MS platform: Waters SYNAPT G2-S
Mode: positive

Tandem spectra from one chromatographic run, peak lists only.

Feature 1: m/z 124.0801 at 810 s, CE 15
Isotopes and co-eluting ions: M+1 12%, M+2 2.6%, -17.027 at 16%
BEGIN PEAKS
124.0798;999
69.0361;194
95.9450;194
97.0326;130
END PEAKS

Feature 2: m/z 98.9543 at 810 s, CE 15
BEGIN PEAKS
72.0739;999
END PEAKS

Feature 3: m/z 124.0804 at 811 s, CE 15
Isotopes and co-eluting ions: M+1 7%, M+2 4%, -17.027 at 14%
BEGIN PEAKS
124.0819;999
110.0770;428
50.9230;351
111.0720;316
84.9396;241
102.9718;165
END PEAKS

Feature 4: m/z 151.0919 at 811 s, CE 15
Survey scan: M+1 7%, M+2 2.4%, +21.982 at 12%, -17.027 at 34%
BEGIN PEAKS
110.0651;999
107.0660;310
124.0792;271
112.1040;237
70.0585;103
113.1008;99
111.0743;94
116.0432;89
134.0676;79
94.0566;69
END PEAKS

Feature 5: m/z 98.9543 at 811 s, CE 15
BEGIN PEAKS
52.8625;999
END PEAKS

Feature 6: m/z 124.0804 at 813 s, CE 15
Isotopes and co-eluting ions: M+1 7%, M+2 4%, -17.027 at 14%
BEGIN PEAKS
98.8463;999
60.3979;838
70.0580;729
73.7190;621
108.0708;621
END PEAKS

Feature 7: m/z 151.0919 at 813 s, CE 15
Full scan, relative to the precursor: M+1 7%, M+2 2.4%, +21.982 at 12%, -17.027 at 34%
BEGIN PEAKS
110.0647;999
96.0493;389
109.0868;334
136.0810;278
109.0558;201
97.0702;195
111.0685;181
92.0504;179
96.0567;160
96.0971;158
112.0766;146
111.0843;139
83.0528;132
114.0760;132
135.0850;111
109.0692;104
END PEAKS

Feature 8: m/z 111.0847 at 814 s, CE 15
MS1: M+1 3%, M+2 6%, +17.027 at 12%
BEGIN PEAKS
61.6687;999
END PEAKS

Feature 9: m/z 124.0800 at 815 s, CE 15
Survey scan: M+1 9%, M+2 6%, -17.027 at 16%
BEGIN PEAKS
76.0118;999
124.0832;883
END PEAKS

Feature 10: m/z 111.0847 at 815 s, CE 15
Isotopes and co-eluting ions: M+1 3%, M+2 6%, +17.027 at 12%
BEGIN PEAKS
111.0875;999
111.0838;748
72.9318;331
END PEAKS

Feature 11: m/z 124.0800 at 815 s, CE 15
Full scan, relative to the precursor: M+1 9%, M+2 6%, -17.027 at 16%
BEGIN PEAKS
107.0569;999
107.0501;997
108.0747;962
98.0742;749
111.0834;631
END PEAKS

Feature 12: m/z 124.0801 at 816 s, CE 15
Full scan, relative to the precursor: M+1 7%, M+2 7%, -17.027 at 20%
BEGIN PEAKS
84.0736;999
111.0869;790
107.0547;743
124.0783;674
83.0510;627
END PEAKS

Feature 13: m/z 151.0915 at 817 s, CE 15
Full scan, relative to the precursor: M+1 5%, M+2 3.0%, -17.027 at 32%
BEGIN PEAKS
110.0609;999
111.0834;850
108.0730;558
123.0605;543
63.9448;441
128.0539;426
55.0231;382
133.0667;323
126.0951;247
141.1565;206
END PEAKS

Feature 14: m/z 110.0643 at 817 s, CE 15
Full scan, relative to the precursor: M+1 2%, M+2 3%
BEGIN PEAKS
110.0642;999
109.0659;328
END PEAKS

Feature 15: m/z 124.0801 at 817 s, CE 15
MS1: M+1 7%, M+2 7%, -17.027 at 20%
BEGIN PEAKS
107.0538;999
111.0849;480
109.0654;346
124.0795;346
97.0675;307
82.0327;288
106.0425;288
END PEAKS

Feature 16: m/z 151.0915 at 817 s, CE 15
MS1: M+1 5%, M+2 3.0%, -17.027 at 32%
BEGIN PEAKS
135.0738;999
110.0653;978
126.0979;937
134.0629;874
83.0606;687
133.0609;666
110.0523;583
136.0833;583
122.0657;562
137.0650;541
112.0806;479
111.0650;416
151.0922;333
END PEAKS

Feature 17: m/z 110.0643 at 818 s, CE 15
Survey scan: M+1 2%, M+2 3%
BEGIN PEAKS
110.0651;999
101.9411;620
80.0413;276
END PEAKS

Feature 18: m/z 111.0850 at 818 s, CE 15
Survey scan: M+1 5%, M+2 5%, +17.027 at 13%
BEGIN PEAKS
60.0995;999
102.9451;947
83.1872;641
111.0835;539
END PEAKS

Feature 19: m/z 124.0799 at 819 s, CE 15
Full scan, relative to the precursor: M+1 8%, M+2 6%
BEGIN PEAKS
109.0586;999
124.0765;545
85.0682;313
124.0827;304
END PEAKS

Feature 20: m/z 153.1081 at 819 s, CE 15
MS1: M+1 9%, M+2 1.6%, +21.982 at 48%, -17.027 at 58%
BEGIN PEAKS
153.1092;999
95.0544;594
112.0808;579
114.0931;320
END PEAKS

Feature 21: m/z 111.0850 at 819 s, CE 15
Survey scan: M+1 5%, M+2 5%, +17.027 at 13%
BEGIN PEAKS
97.9466;999
107.0524;941
71.0617;714
111.0861;428
END PEAKS

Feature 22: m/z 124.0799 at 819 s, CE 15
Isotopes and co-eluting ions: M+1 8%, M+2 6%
BEGIN PEAKS
65.0310;999
105.0401;350
103.7027;260
END PEAKS

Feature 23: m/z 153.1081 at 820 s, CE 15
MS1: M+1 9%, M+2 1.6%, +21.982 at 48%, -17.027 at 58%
BEGIN PEAKS
128.0563;999
113.0827;491
112.0800;410
70.0581;377
98.0664;311
136.0804;311
124.0428;279
111.9602;246
114.0392;246
END PEAKS

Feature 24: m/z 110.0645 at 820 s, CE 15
BEGIN PEAKS
98.9550;999
52.9646;894
110.0626;789
END PEAKS

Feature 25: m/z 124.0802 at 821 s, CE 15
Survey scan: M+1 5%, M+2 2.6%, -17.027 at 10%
BEGIN PEAKS
124.0832;999
124.0781;799
109.0700;477
111.0813;435
END PEAKS

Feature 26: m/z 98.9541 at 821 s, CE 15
BEGIN PEAKS
99.1208;999
END PEAKS

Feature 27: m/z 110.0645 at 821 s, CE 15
BEGIN PEAKS
81.9706;999
86.0512;672
110.0651;365
83.0536;269
END PEAKS

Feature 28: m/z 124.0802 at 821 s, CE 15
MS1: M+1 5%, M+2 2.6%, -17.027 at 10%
BEGIN PEAKS
112.2936;999
109.0695;714
81.0356;678
END PEAKS

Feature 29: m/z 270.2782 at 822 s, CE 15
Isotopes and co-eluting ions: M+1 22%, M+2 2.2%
BEGIN PEAKS
270.2755;999
213.0296;646
241.0668;603
226.0355;583
165.0683;532
242.0697;473
153.0604;403
184.0285;383
197.0384;363
221.0417;358
228.0404;292
225.0352;275
198.0382;274
225.0303;268
241.0599;245
214.0296;234
192.1848;229
237.8906;229
196.9935;204
85.1049;203
198.0996;199
196.0328;194
214.0353;192
184.1048;189
228.0331;187
102.9291;184
185.0318;184
137.9998;164
159.1481;164
193.1928;164
238.0378;164
143.0338;159
231.0996;159
232.1642;159
162.0954;154
173.0763;154
END PEAKS

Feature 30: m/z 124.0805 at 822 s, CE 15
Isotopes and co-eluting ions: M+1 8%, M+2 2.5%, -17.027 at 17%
BEGIN PEAKS
94.8656;999
124.0807;896
109.0675;792
77.0336;758
97.0702;723
84.9406;620
END PEAKS

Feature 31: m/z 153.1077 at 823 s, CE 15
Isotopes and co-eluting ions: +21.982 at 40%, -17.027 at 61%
BEGIN PEAKS
112.0810;999
153.1092;821
153.1047;664
98.0641;541
142.0005;527
136.1057;444
109.0951;361
114.0938;347
73.9470;333
97.9613;208
126.0573;208
127.0997;194
END PEAKS

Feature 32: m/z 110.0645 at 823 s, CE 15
BEGIN PEAKS
110.0653;999
99.9413;668
96.0604;634
95.0850;601
END PEAKS

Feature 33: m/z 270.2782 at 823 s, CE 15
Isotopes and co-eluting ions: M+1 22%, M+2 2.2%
BEGIN PEAKS
242.0717;999
213.0312;937
185.0325;614
241.0639;458
184.0289;453
195.1452;448
198.0425;401
135.0607;395
199.1438;354
270.2800;328
213.1125;307
201.0745;291
241.0733;283
158.1465;281
229.0486;245
156.0625;239
225.0337;234
170.1090;224
148.0548;203
214.0382;198
253.0661;198
153.0629;193
245.0876;193
165.0638;182
169.0892;182
240.0565;177
186.0253;166
215.0921;166
239.0500;166
148.0675;161
211.0515;156
254.0663;156
177.1318;151
122.0500;135
196.0928;135
161.1008;125
END PEAKS

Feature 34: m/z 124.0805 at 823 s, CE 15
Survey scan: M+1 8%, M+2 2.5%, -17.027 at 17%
BEGIN PEAKS
124.0808;999
69.0364;399
109.0676;266
83.0517;218
85.0416;205
END PEAKS

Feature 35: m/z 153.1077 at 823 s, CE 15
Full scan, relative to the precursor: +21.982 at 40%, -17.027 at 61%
BEGIN PEAKS
85.0686;999
153.1059;387
112.0785;333
95.0540;258
114.0928;247
126.0943;226
END PEAKS

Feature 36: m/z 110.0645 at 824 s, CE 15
BEGIN PEAKS
110.0628;999
92.9079;332
86.0552;318
END PEAKS

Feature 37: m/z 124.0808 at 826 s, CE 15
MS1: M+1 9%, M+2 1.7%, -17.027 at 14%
BEGIN PEAKS
83.0518;999
124.0771;411
END PEAKS

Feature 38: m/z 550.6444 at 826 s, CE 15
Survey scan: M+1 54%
BEGIN PEAKS
550.6417;999
298.3442;84
299.3519;30
442.3345;15
510.5518;15
193.2415;15
348.3208;14
437.9676;14
407.9845;12
491.1649;12
67.0465;12
232.0874;11
511.1010;11
293.1521;10
516.5073;10
268.2565;10
518.4664;10
227.1923;10
137.0897;9
299.3389;9
139.0776;9
427.2293;9
454.2473;8
186.0837;7
403.1973;7
445.7984;7
518.7000;7
253.0169;6
304.0436;6
428.2633;6
373.1692;5
306.8413;5
413.1693;5
508.2595;5
510.0939;5
END PEAKS

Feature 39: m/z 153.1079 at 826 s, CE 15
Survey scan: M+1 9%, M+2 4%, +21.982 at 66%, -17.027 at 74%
BEGIN PEAKS
110.0623;999
127.0464;999
98.0642;890
126.0950;802
137.1023;739
136.0833;673
69.0282;673
99.0666;608
112.0817;608
97.0573;432
END PEAKS

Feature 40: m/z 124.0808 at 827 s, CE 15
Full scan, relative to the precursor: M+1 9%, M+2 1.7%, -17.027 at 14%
BEGIN PEAKS
83.0539;999
111.0832;851
110.0630;814
96.0723;629
END PEAKS
